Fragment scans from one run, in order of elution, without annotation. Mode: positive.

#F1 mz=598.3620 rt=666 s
465.2341 100 / 507.3528 92 / 577.1174 87 / 126.1341 82 / 575.0605 82 / 109.0737 69 / 442.9436 69 / 569.4001 67 / 566.3751 62 / 496.0862 56 / 285.0342 51 / 425.7769 51 / 562.3760 51 / 580.5228 51 / 529.3405 49 / 300.1570 46 / 344.2914 46 / 498.2514 46 / 581.3619 46 / 587.2043 46

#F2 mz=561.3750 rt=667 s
438.9447 100 / 415.2716 98 / 460.1714 76 / 281.1456 72 / 270.7076 61 / 262.1160 59 / 517.3849 56 / 521.0953 54 / 99.9852 52 / 156.0674 48 / 417.3080 48 / 539.3755 48 / 282.0500 46 / 371.0855 46 / 552.9107 46 / 73.0608 43 / 167.1231 43 / 336.1180 43 / 415.3010 43 / 490.3290 41 / 499.3677 41 / 209.0751 39

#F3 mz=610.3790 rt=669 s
542.4491 100 / 377.0090 63 / 564.2196 49 / 198.9990 48 / 575.2823 37 / 288.1962 36 / 541.3542 33 / 349.1969 31 / 343.2255 28 / 431.1126 27 / 378.2169 26 / 281.8495 24 / 371.2385 24 / 483.9276 22 / 349.2413 21 / 306.1734 20 / 425.2947 20 / 451.7370 20 / 464.2962 20 / 208.1346 19 / 283.0316 19 / 433.1345 19

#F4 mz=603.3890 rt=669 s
442.2892 100 / 390.2804 91 / 227.2107 80 / 250.1796 58 / 603.3835 55 / 275.8912 46 / 450.0262 43 / 167.1199 42 / 140.0676 38 / 362.2368 36 / 388.1948 36 / 480.9687 35 / 149.0596 33 / 173.0280 33 / 567.3363 33 / 273.1030 32 / 273.0739 30 / 337.2747 30 / 383.1331 29 / 403.0897 29 / 562.8333 29 / 564.1683 28

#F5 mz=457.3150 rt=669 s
352.0900 100 / 409.8465 68 / 415.2381 65 / 154.0832 63 / 227.1440 63 / 235.1367 60 / 440.3792 52 / 283.2638 50 / 93.0685 45 / 416.2882 45 / 167.0589 42 / 189.0520 42 / 212.2080 42 / 455.4823 42 / 336.2065 40 / 371.2186 40 / 397.1992 40 / 135.0798 38 / 238.9252 38 / 365.2378 37 / 416.4409 37 / 142.9537 35

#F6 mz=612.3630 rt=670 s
595.4646 100 / 584.3615 71 / 183.1789 59 / 604.3045 57 / 269.8665 51 / 358.1544 51 / 399.2027 51 / 527.1362 51 / 578.3107 51 / 531.2866 45 / 164.9371 43 / 205.1635 43 / 255.0913 43 / 418.2485 43 / 205.1318 41 / 500.2079 41 / 572.1701 41 / 466.4295 39 / 296.1880 37 / 318.6990 37 / 353.2547 37 / 434.3553 37

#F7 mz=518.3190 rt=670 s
189.0309 100 / 397.1383 91 / 385.1920 71 / 414.2741 68 / 378.1157 64 / 251.2085 55 / 313.1567 52 / 300.1265 48 / 192.1452 46 / 174.0643 43 / 286.0215 43 / 172.0695 38 / 381.9574 38 / 425.2345 38 / 374.7090 36 / 397.1198 36 / 486.2888 36 / 135.0782 32 / 177.1629 32 / 229.1447 32 / 423.6538 32

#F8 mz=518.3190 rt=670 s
518.3262 100 / 437.1183 22 / 346.2990 17 / 497.7947 15 / 397.1402 15 / 203.0310 13 / 358.2845 12 / 389.3560 12 / 149.0314 11 / 403.2811 11 / 390.2217 11 / 446.4019 10 / 477.2886 10 / 265.1067 10 / 483.3829 10 / 138.0565 9 / 291.1574 9 / 395.1510 9 / 227.0996 8 / 224.1998 8 / 350.9358 7 / 438.1529 7

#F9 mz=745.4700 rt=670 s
745.4808 100 / 732.4316 23 / 494.9865 19 / 649.4472 18 / 552.5170 16 / 716.4487 14 / 528.8044 14 / 488.9879 12 / 195.0179 12 / 283.1245 12 / 543.3862 12 / 654.7687 12 / 667.3949 11 / 397.2504 11 / 614.9813 10 / 667.2540 10 / 123.0793 10 / 177.1116 10 / 279.0972 10 / 418.0033 10 / 446.2061 10 / 704.9603 10

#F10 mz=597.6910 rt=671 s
320.2426 100 / 319.3060 75 / 261.0483 53 / 83.0899 48 / 557.2823 48 / 119.0701 47 / 58.9632 40 / 341.1508 36 / 498.7517 36 / 103.0394 35 / 382.2747 28 / 553.3430 28 / 499.1835 27 / 529.3104 27 / 571.3461 27 / 226.0141 25 / 173.1213 24 / 227.1608 24 / 393.3344 24 / 441.2103 24

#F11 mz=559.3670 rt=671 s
156.9548 100 / 401.1550 95 / 302.1594 70 / 397.1385 68 / 389.3531 62 / 541.3243 62 / 485.3479 59 / 550.8874 59 / 123.1156 57 / 74.9297 54 / 396.2999 54 / 520.0796 54 / 477.5193 51 / 513.4000 51 / 303.1369 49 / 502.3725 49 / 514.4562 49 / 518.8369 49 / 533.7720 49

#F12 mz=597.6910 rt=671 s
580.4265 100 / 221.1427 65 / 554.3942 60 / 576.0525 56 / 288.0971 47 / 385.2004 47 / 183.1747 44 / 553.0333 44 / 483.4259 42 / 227.1830 40 / 534.2114 36 / 370.7605 35 / 399.0995 35 / 435.9088 35 / 511.0152 35 / 558.3029 35 / 255.0792 33 / 356.1627 33 / 499.9482 33 / 557.3109 33

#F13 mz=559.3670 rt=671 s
456.8038 100 / 282.1569 94 / 288.2494 84 / 501.4250 84 / 377.0858 78 / 524.3820 71 / 476.4466 51 / 524.4210 44 / 501.3883 40 / 437.7839 38 / 385.1819 36 / 475.7982 36 / 364.2083 35 / 175.0984 33 / 385.1990 33 / 401.1624 33 / 473.2398 33 / 252.9953 32 / 501.2665 32 / 518.2304 32 / 270.1516 30 / 518.2745 30

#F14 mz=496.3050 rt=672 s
496.3281 100

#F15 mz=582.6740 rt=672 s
493.9316 100 / 232.8500 95 / 201.1574 93 / 89.0572 88 / 541.3771 86 / 333.2107 74 / 561.3430 62 / 542.8184 60 / 566.4079 60 / 124.1150 57 / 170.9258 57 / 547.3820 57 / 539.4418 55 / 181.1425 52 / 495.9070 52 / 247.0440 48 / 421.2892 48 / 291.2288 45 / 318.9536 45 / 257.1048 43 / 286.9789 43 / 301.0742 43

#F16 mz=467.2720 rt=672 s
385.1786 100 / 386.1777 38 / 140.9975 20 / 212.2416 18 / 386.1896 16 / 239.1607 12 / 426.2310 12 / 385.8445 12 / 467.2691 11 / 89.0585 11 / 151.1080 8 / 161.9912 8 / 427.2113 6 / 273.2314 6 / 387.1969 6 / 90.9780 6 / 344.8288 6 / 183.9973 6 / 322.1293 6 / 432.2990 6 / 133.0826 5 / 427.2382 5

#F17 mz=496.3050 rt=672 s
496.3282 100

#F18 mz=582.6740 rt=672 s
529.7097 100 / 330.1818 57 / 285.1295 55 / 573.8326 50 / 476.0258 46 / 481.2156 38 / 338.0152 35 / 437.3301 34 / 217.0477 30 / 279.1269 30 / 362.0889 30 / 546.3392 30 / 148.9574 29 / 547.3671 29 / 175.0020 27 / 214.2264 27 / 491.1254 27 / 345.3153 26 / 379.2538 26 / 561.8199 26 / 90.9907 24 / 160.1427 24

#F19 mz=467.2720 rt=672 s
385.1811 100 / 168.1783 18 / 230.9434 8 / 283.1795 7 / 133.0888 7 / 386.1812 6 / 273.0706 5 / 427.1924 5 / 386.2253 5 / 133.0819 5 / 340.0117 5 / 297.1758 4 / 180.8790 4 / 267.8141 4 / 275.0232 4 / 342.0550 4 / 427.2210 4 / 267.2673 4 / 107.9638 3 / 226.1709 3 / 371.3229 3 / 426.2942 3

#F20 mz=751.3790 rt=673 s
751.3889 100 / 665.4425 9 / 158.0976 7 / 635.3781 6 / 347.2928 5 / 385.7442 5 / 598.8448 5 / 421.7590 4 / 711.3550 4 / 245.2176 4 / 623.8464 4 / 315.0721 3 / 642.1276 3 / 647.4144 3 / 302.0738 3 / 448.8036 3 / 479.9262 3

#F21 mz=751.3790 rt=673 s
432.7885 100 / 426.8273 77 / 217.0516 59 / 501.2513 52 / 283.2684 46 / 610.3876 46 / 337.1830 45 / 577.9446 43 / 453.1239 41 / 242.9269 37 / 235.1419 36 / 400.1541 36 / 482.2909 36 / 579.3376 36 / 638.4276 36 / 204.1821 34 / 681.8239 34 / 291.0067 32 / 423.7212 32 / 600.9102 32 / 633.8563 32

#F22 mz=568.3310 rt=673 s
385.1875 100 / 481.3010 70 / 531.7086 62 / 397.3067 58 / 501.2463 39 / 448.2623 27 / 481.4865 27 / 533.3403 27 / 331.9458 24 / 399.2368 24 / 427.8424 24 / 247.0461 23 / 359.1873 23 / 386.1782 23 / 203.1548 22 / 335.2580 22 / 420.7369 22 / 457.1910 22 / 533.3154 22 / 207.1072 21 / 414.2163 21 / 237.1651 20

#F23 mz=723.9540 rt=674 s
723.9584 100 / 715.9165 12 / 315.1156 8 / 138.9047 8 / 330.3370 7 / 159.1355 7 / 342.1410 7 / 382.1714 7 / 559.3284 6 / 648.9611 6 / 258.2134 6 / 605.2529 6 / 421.9996 6 / 574.4056 6 / 233.1690 5 / 479.0050 5 / 535.1833 5 / 156.1062 5 / 476.2252 5

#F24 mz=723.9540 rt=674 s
723.9632 100 / 715.4799 9 / 528.9779 7 / 302.0079 7 / 581.0439 7 / 267.1536 7 / 493.2775 7 / 519.7407 7 / 233.1789 6 / 593.7259 6 / 623.4084 6 / 426.9800 6 / 519.3232 6 / 525.0835 6 / 402.1598 6 / 481.3750 5 / 177.9990 5 / 495.2470 5 / 548.3639 5 / 125.0345 5 / 227.0806 5 / 228.1589 5

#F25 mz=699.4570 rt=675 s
699.4609 100 / 676.8268 27 / 281.1828 22 / 338.2309 12 / 101.1063 11 / 157.1289 11 / 681.3656 11 / 617.9605 10 / 565.3481 9 / 635.4323 9 / 329.0635 8 / 473.3500 8 / 693.4650 8 / 260.1428 8 / 560.8479 8 / 195.1013 7 / 615.3360 7 / 654.8007 7 / 488.2805 7 / 285.8602 6 / 473.7195 6 / 501.2054 6

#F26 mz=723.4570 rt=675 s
723.4605 100 / 425.9887 6 / 552.1407 5 / 681.3812 4 / 701.3984 4 / 80.9502 4 / 440.3476 4 / 409.1433 4 / 681.1854 3 / 715.9775 3 / 407.2874 3 / 233.9068 3 / 614.9019 3 / 632.2723 3 / 678.4304 3 / 205.1372 3 / 211.0041 3 / 225.1117 3 / 356.2296 3 / 466.7506 3 / 643.9339 3 / 664.4818 3

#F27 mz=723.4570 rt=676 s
217.0525 100 / 464.8309 64 / 363.2770 55 / 445.1474 36 / 692.3386 35 / 444.6932 34 / 488.1428 33 / 603.8779 33 / 539.8849 31 / 619.9040 31 / 456.3207 29 / 646.8532 29 / 700.4041 27 / 549.0391 26 / 523.4766 25 / 584.3419 25 / 427.7414 24 / 621.2601 24 / 363.2533 23 / 662.4830 23

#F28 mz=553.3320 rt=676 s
507.3145 100 / 365.1827 94 / 385.1763 84 / 261.1346 81 / 274.8815 81 / 476.3279 81 / 462.0485 75 / 368.3495 72 / 419.2073 72 / 131.0715 66 / 117.0480 63 / 385.7697 63 / 545.3325 63 / 341.1333 59 / 480.2863 59 / 342.7613 56 / 405.2913 56 / 457.9257 56 / 489.3639 56 / 494.3431 56

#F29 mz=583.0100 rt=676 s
564.6895 100 / 481.3250 44 / 185.1039 34 / 385.1881 33 / 401.2268 33 / 493.3296 32 / 543.8226 32 / 554.3578 32 / 313.2814 29 / 179.1464 27 / 305.1742 27 / 332.8404 27 / 389.1350 27 / 187.1083 25 / 296.1904 25 / 301.2641 25 / 373.0787 25 / 385.1529 25 / 117.0912 24 / 357.1428 24 / 516.4549 24 / 169.1920 23

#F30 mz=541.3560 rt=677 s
385.1874 100 / 501.3706 67 / 379.1624 62 / 323.1596 56 / 479.2779 56 / 274.0804 52 / 501.2567 52 / 132.0996 47 / 204.1086 46 / 478.2680 46 / 473.3301 44 / 345.2177 40 / 273.0750 38 / 415.3219 38 / 287.1761 37 / 481.3606 37 / 504.3211 37 / 507.9406 37 / 324.1384 36 / 519.6520 36 / 230.0552 34 / 484.3245 34

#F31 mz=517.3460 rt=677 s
436.1404 100 / 501.5608 93 / 394.1323 83 / 366.2920 69 / 460.2770 69 / 215.0668 60 / 450.3476 60 / 119.0866 57 / 151.1327 57 / 174.8805 57 / 195.8524 57 / 161.0616 55 / 437.2339 55 / 376.3135 52 / 499.4056 52 / 507.2468 50 / 303.1207 48 / 481.0736 48 / 205.1949 45 / 146.0435 43 / 241.1455 43 / 246.2043 43

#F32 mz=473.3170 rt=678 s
432.3412 100 / 258.1868 97 / 415.3039 97 / 391.4078 87 / 242.9826 81 / 283.1761 77 / 388.2297 74 / 69.0725 71 / 292.2198 71 / 59.0442 65 / 107.0900 65 / 288.1904 65 / 315.1494 65 / 358.2998 65 / 267.9165 61 / 447.2632 61 / 117.9525 58 / 228.9136 58 / 315.2241 58 / 437.3052 58 / 453.2733 58

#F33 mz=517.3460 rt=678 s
183.1296 100 / 188.1142 91 / 391.2169 74 / 89.0592 70 / 477.2008 70 / 260.9507 60 / 415.0274 53 / 472.3029 53 / 132.0915 51 / 392.1773 51 / 301.0944 49 / 400.9492 49 / 152.0382 47 / 303.1500 44 / 395.1366 44 / 372.3091 42 / 435.3934 42 / 436.1765 42 / 449.2719 42 / 500.3720 42

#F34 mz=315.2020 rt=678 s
109.1023 100 / 95.0843 80 / 216.0856 69 / 69.0723 67 / 181.0997 67 / 107.0873 51 / 123.1166 51 / 193.1246 49 / 190.1360 45 / 217.0565 45 / 227.1778 44 / 244.1419 40 / 255.1367 40 / 259.1798 40 / 71.0845 38 / 202.0825 38 / 300.1602 38 / 218.1231 36 / 259.1682 35 / 273.1630 35 / 104.9941 33 / 151.0472 33

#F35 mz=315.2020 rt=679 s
259.1663 100 / 300.2212 96 / 233.1361 66 / 121.0700 63 / 298.1372 61 / 121.1052 57 / 184.1028 55 / 81.0731 53 / 124.0926 43 / 259.1765 42 / 125.0888 37 / 298.2025 37 / 150.0991 35 / 83.0762 31 / 247.1501 29 / 125.1352 28 / 213.0120 28 / 244.1540 28

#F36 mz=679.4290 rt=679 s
366.2901 100 / 579.4006 70 / 618.3678 61 / 258.1422 58 / 557.1931 51 / 511.5192 46 / 245.1062 44 / 580.3400 40 / 656.7397 40 / 545.2761 39 / 195.0042 37 / 616.9769 37 / 661.0919 37 / 573.1380 35 / 609.7086 35 / 133.0874 33 / 505.4392 33 / 176.0210 32 / 383.1512 32 / 634.3030 32 / 667.4211 32

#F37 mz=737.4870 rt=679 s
686.6439 100 / 456.0219 52 / 656.9800 50 / 447.9326 46 / 330.9403 45 / 173.0818 41 / 685.2988 39 / 546.9979 36 / 678.9373 36 / 107.9652 32 / 238.1786 32 / 253.1289 32 / 346.9457 32

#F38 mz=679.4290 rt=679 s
611.0854 100 / 295.1396 93 / 108.0846 86 / 647.4270 68 / 574.8216 59 / 616.0035 59 / 670.9024 57 / 677.8167 55 / 559.3633 50 / 581.5757 50 / 672.8654 50 / 381.8431 45 / 660.7273 43 / 667.8405 43 / 184.9035 41 / 589.0790 41 / 622.3704 41 / 634.3922 41

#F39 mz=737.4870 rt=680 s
737.4969 100 / 626.4348 29 / 652.0132 11 / 680.9200 11 / 576.3417 8 / 317.1765 7 / 509.8667 7 / 613.9254 7 / 466.2706 7 / 586.8047 7 / 330.0144 7 / 489.3108 7 / 197.1051 6 / 621.2055 6 / 652.9454 6 / 153.0942 5 / 271.0322 5

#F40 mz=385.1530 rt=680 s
227.1549 100 / 308.1656 53 / 167.1145 46 / 123.1199 41 / 230.1207 41 / 302.0931 41 / 167.0672 37 / 276.1467 35 / 231.1582 33 / 123.0458 32 / 142.9807 31 / 345.2362 30 / 191.1106 27 / 222.1223 27 / 116.0529 26 / 147.1136 26 / 256.2624 26 / 368.2534 25 / 265.2408 23 / 111.0396 22 / 160.0540 22 / 186.1297 22

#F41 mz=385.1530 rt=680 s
270.0401 100 / 183.1163 89 / 304.2679 79 / 95.0897 75 / 231.0970 75 / 243.1203 75 / 215.1575 71 / 207.0689 68 / 121.0524 64 / 217.0986 64 / 222.9720 64

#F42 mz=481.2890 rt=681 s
441.3053 100 / 435.2592 78 / 441.2909 65 / 353.6544 42 / 400.0270 33 / 177.1161 29 / 320.1624 28 / 228.9136 27 / 285.2502 27 / 421.3632 26 / 435.2247 25 / 119.0844 24 / 221.0697 24 / 288.2721 23 / 463.1391 23 / 463.3019 23 / 377.2895 22 / 442.2684 22 / 89.0563 21 / 318.1611 21 / 195.1161 20 / 256.1277 20

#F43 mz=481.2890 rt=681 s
441.2892 100 / 157.0521 76 / 369.1341 69 / 125.0996 57 / 184.1394 47 / 83.0504 46 / 401.2243 46 / 183.0844 44 / 320.1720 43 / 138.9027 39 / 199.0205 39 / 399.1961 39 / 440.2337 36 / 441.3065 36 / 156.0548 35 / 169.0472 35 / 133.0811 33 / 350.9601 33 / 399.3190 33 / 403.2988 33 / 423.2202 33 / 95.0834 32

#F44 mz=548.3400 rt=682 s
467.1193 100 / 500.3525 89 / 282.2039 64 / 209.0971 56 / 264.1972 52 / 319.1653 49 / 491.5038 48 / 409.1570 46 / 467.2689 46 / 221.1030 43 / 423.2621 43 / 333.1343 38 / 405.1688 36 / 358.2392 34 / 490.3193 34 / 203.1513 33 / 225.0446 33 / 288.9630 33 / 349.1246 33 / 475.2664 33 / 519.8558 33 / 528.0121 33

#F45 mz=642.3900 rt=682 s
492.1548 100 / 275.1680 85 / 560.4314 69 / 602.2999 58 / 284.9088 56 / 613.4050 52 / 99.0219 50 / 141.1492 50 / 502.2763 50 / 173.1093 46 / 210.0873 46 / 354.7987 46 / 597.5753 46 / 301.0705 44 / 251.0838 42 / 265.1104 42 / 473.0707 40 / 329.1917 38 / 470.7588 38 / 566.1857 38 / 567.3873 38 / 600.3557 38

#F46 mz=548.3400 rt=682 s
333.3404 100 / 273.8361 95 / 128.9537 92 / 339.6501 82 / 383.3513 82 / 303.1035 76 / 329.0761 71 / 449.2264 71 / 374.9665 66 / 390.0142 66 / 389.2797 63 / 245.1119 61 / 369.1773 61 / 418.9810 61 / 479.1363 55 / 505.3560 55 / 514.4485 55 / 189.0492 53 / 305.1702 53 / 326.3126 53 / 459.3469 50 / 237.1021 47

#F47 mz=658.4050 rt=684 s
658.3973 100 / 644.3971 39 / 135.0847 36 / 649.0278 28 / 107.9648 28 / 599.0298 28 / 580.0931 27 / 234.1911 24 / 285.2224 24 / 327.2020 23 / 415.2623 22 / 455.7144 22 / 133.0830 21 / 491.2759 21 / 177.1076 20 / 470.3246 20 / 490.2467 20 / 597.4161 20 / 599.3644 20 / 459.3109 19 / 473.1699 19 / 226.9532 18

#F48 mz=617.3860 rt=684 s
115.0793 100 / 257.1697 87 / 441.3126 81 / 310.9945 64 / 364.8763 64 / 440.4160 64 / 481.2671 62 / 305.1010 53 / 123.0570 47 / 207.1426 43 / 265.1775 43 / 480.1220 40 / 198.8641 38 / 167.1137 34 / 332.2622 34 / 608.9112 34

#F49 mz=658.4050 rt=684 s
658.4121 100 / 459.2800 12 / 189.0515 9 / 501.4974 8 / 460.2984 8 / 336.3021 8 / 146.0962 7 / 395.2518 7 / 265.8676 7 / 401.1131 7 / 430.2592 6 / 264.0326 6 / 131.0676 6 / 252.1810 6 / 304.8480 6 / 420.8090 6 / 599.5448 6 / 238.1386 5 / 356.0596 5 / 530.1668 5 / 590.3608 5 / 601.2410 5

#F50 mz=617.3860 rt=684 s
617.3885 100 / 337.1443 32 / 411.7724 27 / 350.3061 21 / 368.3674 19 / 416.2308 18 / 577.1079 16 / 381.3367 15 / 202.1740 14 / 426.2138 14 / 246.2407 13 / 245.1113 13 / 481.0704 13 / 579.3820 13 / 231.1630 12 / 282.1551 12 / 359.2409 11 / 177.0676 11 / 102.0605 10 / 289.1324 10 / 341.2156 10 / 568.9464 10

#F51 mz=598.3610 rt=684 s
135.1221 100 / 569.3688 89 / 359.1900 82 / 391.2889 80 / 576.6323 80 / 423.2047 77 / 577.3466 75 / 553.3458 70 / 554.3270 70 / 133.0879 64 / 301.0872 61 / 133.9904 59 / 108.0847 55 / 201.1190 48 / 583.8580 48 / 387.2237 45 / 570.3041 45 / 283.1709 43 / 460.2636 43 / 165.1237 41 / 209.1221 41 / 221.1386 41

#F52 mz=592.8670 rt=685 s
592.8712 100 / 383.9848 16 / 158.9272 11 / 102.0654 10 / 549.2162 10 / 537.3578 9 / 494.4401 8 / 184.8878 8 / 575.5101 8 / 427.3988 7 / 521.5854 7 / 257.1478 7 / 390.8494 7 / 103.0763 7 / 122.0260 7 / 431.2182 7 / 506.4237 7 / 301.0790 6 / 475.3504 6 / 571.8203 6

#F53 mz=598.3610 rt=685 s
262.1311 100 / 417.1600 87 / 145.1043 72 / 504.7741 65 / 184.9833 43 / 190.9709 42 / 286.8378 42 / 557.3099 42 / 201.1311 40 / 215.1681 40 / 399.2781 40 / 82.9476 35 / 244.1775 35 / 118.0929 33 / 239.0737 33 / 286.9631 33 / 395.2078 33 / 405.3193 33 / 452.2887 33 / 453.2131 33 / 327.2576 32 / 581.5518 32

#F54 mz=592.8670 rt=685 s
449.3420 100 / 508.3712 82 / 412.3711 62 / 263.1677 60 / 355.3307 56 / 493.1813 55 / 387.1944 40 / 364.8309 38 / 95.0868 36 / 351.0714 35 / 546.7946 35 / 205.1233 32 / 350.3790 31 / 420.0685 31 / 535.3088 31 / 372.9655 28 / 518.8284 28 / 197.0917 27 / 302.0642 27 / 412.3307 27 / 553.2914 27 / 282.9885 26

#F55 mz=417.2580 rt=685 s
129.0189 100 / 185.0816 54 / 139.0003 32 / 185.0899 26 / 147.0296 24 / 111.0082 21 / 157.0217 12 / 147.0438 9 / 189.0301 8 / 186.0865 7 / 157.0086 7 / 111.0494 7 / 161.0952 7 / 319.9621 7 / 128.9963 6 / 376.2885 6 / 254.8745 6 / 335.8389 5 / 377.1237 5 / 138.9687 5 / 231.0954 5 / 274.1422 4

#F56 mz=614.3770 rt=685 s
614.3762 100 / 177.1149 24 / 415.2433 19 / 133.0854 19 / 564.3487 17 / 167.1208 15 / 415.2602 15 / 530.2890 13 / 332.2671 12 / 373.2242 11 / 501.1886 11 / 371.2236 10 / 430.7588 10 / 432.2683 10 / 606.1613 10 / 235.1413 10 / 291.1102 10 / 481.3091 10 / 587.4432 10 / 596.4479 10 / 89.0556 9 / 328.1972 9

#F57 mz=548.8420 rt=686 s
383.3833 100 / 463.3494 85 / 436.2476 82 / 417.5139 80 / 149.1351 72 / 509.3398 64 / 519.2709 64 / 117.0934 62 / 219.1341 59 / 233.1835 54 / 436.6624 54 / 516.4334 54 / 351.2784 51 / 452.2597 51 / 135.0822 49 / 291.2080 49 / 420.0665 49 / 508.9794 46 / 509.7521 46

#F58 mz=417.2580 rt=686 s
129.0193 100 / 185.0816 38 / 139.0042 23 / 111.0081 15 / 157.0157 7 / 130.0246 6 / 111.0158 5 / 291.8478 4 / 376.3135 4 / 186.0855 3 / 223.0980 3

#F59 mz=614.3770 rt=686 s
614.3788 100 / 596.4123 29 / 351.1817 23 / 532.9694 19 / 415.2479 17 / 371.2367 16 / 186.0895 15 / 252.1592 15 / 300.8201 13 / 254.1504 12 / 131.0676 11 / 93.0686 11 / 578.5834 11 / 216.0602 10 / 381.2135 10 / 227.1382 10 / 269.1806 9 / 355.2435 9 / 415.4050 9 / 569.3353 9 / 230.1462 9 / 556.3376 9

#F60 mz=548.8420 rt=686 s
528.3524 100 / 113.0294 93 / 520.2855 61 / 87.0490 60 / 325.2174 52 / 503.2613 50 / 468.2548 44 / 528.8376 42 / 165.1126 40 / 283.2623 39 / 410.9146 39 / 170.9878 37 / 150.9835 35 / 180.1110 35 / 224.1184 35 / 545.6147 35 / 234.1634 34 / 336.0458 34 / 508.2365 34 / 174.1364 32 / 210.1822 32 / 244.8925 32

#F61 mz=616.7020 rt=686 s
376.1861 100 / 556.5334 94 / 403.2087 91 / 135.0995 83 / 273.2712 77 / 141.0852 66 / 282.1699 66 / 455.3357 63 / 559.1682 63 / 411.2471 60 / 476.2385 60 / 494.7570 60 / 517.2549 60 / 583.3983 60 / 231.1010 57 / 279.0938 57 / 418.0916 57 / 447.3058 57 / 576.2378 57 / 176.0961 54 / 237.1692 54 / 335.2224 54

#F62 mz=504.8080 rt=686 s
464.4549 100 / 466.8156 80 / 422.9684 70 / 187.0728 59 / 419.3149 54 / 59.0461 48 / 457.3975 48 / 277.0948 46 / 422.2981 44 / 456.9062 43 / 206.1259 39 / 360.1222 39 / 162.9313 37 / 206.0853 37 / 368.9663 37 / 288.1643 35 / 458.5624 35 / 486.5121 35 / 236.1914 33 / 252.9141 33 / 463.2681 33

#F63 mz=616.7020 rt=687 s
594.3788 100 / 599.3754 89 / 399.9364 83 / 280.1079 70 / 293.1742 67 / 600.5330 67 / 570.8990 63 / 331.2095 52 / 555.4289 52 / 571.4191 52 / 214.1451 48 / 548.8419 48 / 239.1827 46 / 276.1422 46 / 310.8573 46 / 265.1742 43 / 447.2556 43 / 231.1239 41 / 259.1484 41 / 377.2219 41 / 489.3501 41 / 600.3870 41

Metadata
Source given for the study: cover crops
Preparation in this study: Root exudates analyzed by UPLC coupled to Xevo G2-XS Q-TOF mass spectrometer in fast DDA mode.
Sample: material: root exudate
Dataset: CoverCrop RootExudates LCMS/MS DDA
Tags: cover crops
